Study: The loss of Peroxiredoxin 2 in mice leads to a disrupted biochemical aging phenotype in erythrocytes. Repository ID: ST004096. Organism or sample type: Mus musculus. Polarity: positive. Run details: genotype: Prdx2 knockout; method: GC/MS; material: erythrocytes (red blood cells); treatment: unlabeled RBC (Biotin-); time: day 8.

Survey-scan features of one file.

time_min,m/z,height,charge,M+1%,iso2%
16.75,267.1,2.0e5,-,-,-
16.75,205.1,1.6e5,-,-,-
16.75,204.4,1.3e5,-,-,-
16.75,357.2,8.0e4,1,27,-
16.75,415.8,6.9e4,-,-,-
16.76,59.2,8.8e4,-,-,-
16.76,119.0,9.7e4,-,-,-
16.77,95.5,9.3e4,-,-,-
16.77,203.2,8.1e4,-,-,-
16.77,204.0,9.7e4,-,-,-
16.77,197.2,6.6e4,-,-,-
16.77,149.1,1.2e5,-,-,-
16.78,279.3,7.6e4,-,-,-
16.78,132.1,7.6e4,-,-,-
16.79,268.2,7.7e4,-,-,-
16.79,135.1,1.0e5,-,-,-
16.80,269.1,1.0e5,-,-,-
16.80,194.1,9.7e4,-,-,-
16.81,429.1,2.0e5,-,-,-
16.81,399.2,7.3e4,-,-,-
16.82,295.2,7.7e4,-,-,-
16.82,253.1,6.7e4,-,-,-
16.82,134.3,6.4e4,-,-,-
16.82,97.0,7.3e4,-,-,-
16.82,103.1,6.9e4,-,-,-
16.82,326.0,1.0e5,-,-,-
16.82,195.1,6.9e4,-,-,-
16.83,340.4,1.6e5,-,-,-
16.83,78.1,8.2e4,-,-,-
16.83,222.1,6.8e4,-,-,-
16.83,115.1,6.3e4,-,-,-
16.83,220.5,8.3e4,-,-,-
16.84,356.2,8.1e4,-,-,-
16.84,430.1,1.3e5,-,-,-
16.84,210.0,9.8e4,-,-,-
16.84,77.2,6.7e4,-,-,-
16.85,163.0,8.2e4,-,-,-
16.85,250.8,7.0e4,-,-,-
16.85,294.9,8.1e4,-,-,-
16.86,295.2,7.0e4,-,-,-
16.86,280.2,1.4e5,-,-,-
16.86,135.2,1.1e5,-,-,-
16.86,154.1,6.5e4,-,-,-
16.87,190.7,1.9e5,-,-,-
16.87,194.1,7.6e4,-,-,-
16.87,284.1,8.9e4,-,-,-
16.87,266.2,8.3e4,-,-,-
16.87,190.1,8.2e4,-,-,-
16.87,197.2,7.9e4,-,-,-
16.88,95.6,1.0e5,-,-,-
16.88,354.5,1.0e5,-,-,-
16.88,192.4,1.5e5,-,-,-
16.88,324.4,7.9e4,-,-,-
16.88,55.1,7.5e4,-,-,-
16.88,431.2,6.5e4,-,-,-
16.89,267.1,1.9e5,-,-,-
16.89,400.1,7.5e4,-,-,-
16.89,210.1,7.2e4,1,23,21
16.89,134.3,6.5e4,-,-,-
16.90,71.2,8.4e4,-,-,-
16.90,145.1,6.5e4,-,-,-
16.91,97.2,8.0e4,-,-,-
16.91,190.3,7.7e4,-,-,-
16.91,118.7,7.2e4,-,-,-
16.91,265.1,1.7e5,-,-,-
16.91,356.1,8.3e4,-,-,-
16.91,161.0,6.7e4,-,-,-
16.91,149.1,1.2e5,-,-,-
16.92,146.3,1.0e5,-,-,-
16.92,401.0,7.2e4,-,-,-
16.94,328.4,6.4e4,-,-,-
16.94,205.6,2.3e5,-,-,-
16.94,145.8,1.6e5,-,-,-
16.94,253.1,8.5e4,-,-,-
16.94,203.6,7.3e4,-,-,-
16.95,295.2,6.8e4,-,-,-
16.95,268.9,7.4e4,1,23,-
16.96,284.1,7.6e4,-,-,-
16.96,205.1,1.5e5,-,-,-
16.96,146.4,1.4e5,-,-,-
16.96,339.4,1.0e5,-,-,-
16.96,77.0,8.4e4,-,-,-
16.96,134.6,8.3e4,-,-,-
16.97,81.0,6.6e4,-,-,-
16.97,219.2,6.5e4,-,-,-
16.98,179.1,8.1e4,-,-,-
16.98,328.1,7.9e4,1,35,-
16.98,266.4,6.9e4,-,-,-
16.98,119.1,9.2e4,-,-,-
16.98,145.6,8.5e4,-,-,-
16.99,221.1,2.3e5,-,-,-
16.99,132.4,1.2e5,-,-,-
16.99,237.2,6.8e4,-,-,-
16.99,340.2,8.8e4,-,-,-
16.99,399.1,7.7e4,-,-,-
16.99,416.1,7.2e4,1,42,28
16.99,266.1,7.7e4,-,-,-
16.99,357.2,7.6e4,1,39,28
16.99,89.1,6.8e4,-,-,-
16.99,430.3,6.8e4,-,-,-
